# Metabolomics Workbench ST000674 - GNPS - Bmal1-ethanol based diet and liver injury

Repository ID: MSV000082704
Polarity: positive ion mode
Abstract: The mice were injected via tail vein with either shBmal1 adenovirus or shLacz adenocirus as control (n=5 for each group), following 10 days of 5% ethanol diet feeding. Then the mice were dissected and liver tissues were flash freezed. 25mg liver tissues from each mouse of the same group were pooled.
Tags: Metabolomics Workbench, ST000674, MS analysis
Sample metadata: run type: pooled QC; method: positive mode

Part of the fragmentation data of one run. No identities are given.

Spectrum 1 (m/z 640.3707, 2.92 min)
100.1149:20
102.1297:227
119.0841:25
165.0866:36
279.2320:47
539.2715:98
640.3708:1000

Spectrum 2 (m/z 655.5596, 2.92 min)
59.0635:95
337.0244:31
444.3500:50
526.1871:63
554.2512:25
581.2509:55
582.2476:314
619.4498:34
638.3099:1000
655.5612:560

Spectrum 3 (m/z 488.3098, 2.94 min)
176.9911:130
359.2054:21
427.2661:125
445.2723:1000
471.3248:120

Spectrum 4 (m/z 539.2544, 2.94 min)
159.0817:235
175.0133:106
184.0730:196
231.0788:64
373.1151:63
483.1858:139
504.4106:88
521.3840:118
522.4224:215
539.2524:1000

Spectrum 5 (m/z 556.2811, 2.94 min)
223.0646:246
283.0508:200
355.0712:245
356.0667:179
357.0693:748
371.1004:370
372.1009:277
373.0990:1000
539.1459:157
539.2555:728

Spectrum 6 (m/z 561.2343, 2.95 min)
463.3931:12
501.1209:8
502.2964:29
543.4644:9
561.2387:1000

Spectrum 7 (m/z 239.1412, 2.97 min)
105.0328:180
110.0229:111
127.0492:93
154.0911:102
163.0778:225
169.1058:178
197.0944:154
197.1104:87
197.1543:144
239.1449:1000

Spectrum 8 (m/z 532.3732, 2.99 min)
119.0859:1000
120.0889:333
133.0640:228
263.1266:157
264.1291:121
307.1190:85
398.2051:164
412.1832:186
473.2974:360
532.3722:677

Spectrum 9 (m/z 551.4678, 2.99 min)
119.0911:39
120.0910:26
141.0533:29
185.0721:131
213.1593:35
279.2308:121
417.3759:98
515.4295:109
533.4554:1000
534.2847:528

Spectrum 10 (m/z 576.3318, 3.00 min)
119.0861:332
133.0641:65
263.1263:103
307.1172:29
397.1995:117
411.1776:78
434.1559:24
531.2704:1000
576.3290:510

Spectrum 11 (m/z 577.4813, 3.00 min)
119.0851:227
120.0902:83
133.0636:45
264.1300:68
398.2014:85
412.1837:71
531.2719:78
532.2756:1000
559.4686:193
577.4783:347

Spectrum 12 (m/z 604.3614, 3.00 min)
74.0977:167
88.1100:20
119.0832:74
229.0033:32
531.2573:82
531.2753:49
546.3675:75
587.3195:573
587.3547:52
604.3544:1000

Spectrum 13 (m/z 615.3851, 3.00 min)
281.2459:364
282.2501:307
299.2633:116
317.2699:315
318.2680:236
555.2571:105
562.4901:282
580.4997:456
598.5115:295
615.3838:1000

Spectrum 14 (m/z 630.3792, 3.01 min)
100.1135:122
119.0863:84
133.0666:26
263.1292:30
307.1190:16
397.2031:56
411.1744:23
531.2706:428
585.2788:33
630.3766:1000

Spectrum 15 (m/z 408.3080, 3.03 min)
149.0241:439
167.0349:133
206.1489:136
221.1723:478
250.1760:745
266.1704:324
279.1622:131
362.3006:232
391.2859:185
408.3085:1000

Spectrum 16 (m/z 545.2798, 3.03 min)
144.9470:22
165.0298:60
183.0414:161
229.0018:363
321.2437:28
379.1084:153
397.1840:22
435.1690:1000
545.2766:371

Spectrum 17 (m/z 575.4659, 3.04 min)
383.3339:18
387.3624:18
389.3414:13
433.1553:83
461.3502:29
474.3598:20
515.3496:20
539.4441:21
557.4502:154
575.4605:1000

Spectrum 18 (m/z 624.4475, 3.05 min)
165.0910:337
431.3880:1000
607.4173:129
624.4427:624

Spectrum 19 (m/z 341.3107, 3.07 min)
59.0626:37
59.0660:62
152.0646:25
165.0723:42
183.0748:34
228.0962:61
229.0392:31
247.0546:56
323.2267:1000
324.1562:36

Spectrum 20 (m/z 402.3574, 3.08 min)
98.1005:30
123.0818:30
156.9611:33
174.1509:143
269.2522:80
324.2325:48
385.2096:52
385.2456:52
385.3268:85
402.3552:1000

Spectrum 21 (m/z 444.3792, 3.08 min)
310.2061:24
310.2200:57
323.2244:305
324.2296:1000
342.2417:25
383.2430:41
383.2796:27
384.2561:156
384.2780:31
444.3821:85

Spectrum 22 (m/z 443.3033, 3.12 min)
309.2111:143
323.2258:1000
341.2333:31
383.2481:178

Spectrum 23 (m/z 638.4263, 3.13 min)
59.0635:168
294.1998:7
337.0236:10
363.1676:15
518.3123:15
526.1775:9
581.2188:10
582.2766:39
621.3026:25
638.4235:1000

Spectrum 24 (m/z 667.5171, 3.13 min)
309.2101:224
323.2266:508
341.2358:11
383.2516:47
607.4975:376
667.5162:1000

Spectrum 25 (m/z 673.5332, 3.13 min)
315.2220:20
329.2433:1000
367.2834:168
389.2634:50
613.4997:67
673.5358:748

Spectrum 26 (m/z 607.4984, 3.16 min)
323.2271:1000
572.4758:35
607.4948:767

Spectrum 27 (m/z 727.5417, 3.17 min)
309.2099:168
323.2252:181
383.2492:80
443.2661:177
607.4940:223
667.5175:1000
727.5396:69

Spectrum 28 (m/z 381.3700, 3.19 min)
149.0216:37
195.1288:37
213.1796:36
260.9677:39
280.1042:61
280.2235:41
323.2253:1000
363.3626:62
364.2511:194
381.3691:210

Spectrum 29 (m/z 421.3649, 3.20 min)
169.0265:117
298.0066:28
309.2138:22
313.0016:19
314.0000:33
314.0117:21
321.1457:40
326.0389:82
403.3504:22
421.3657:1000

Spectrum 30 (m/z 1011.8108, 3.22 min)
309.2131:50
635.4974:26
653.5037:30
667.5176:1000
727.5374:103
951.7939:24
1011.8091:984
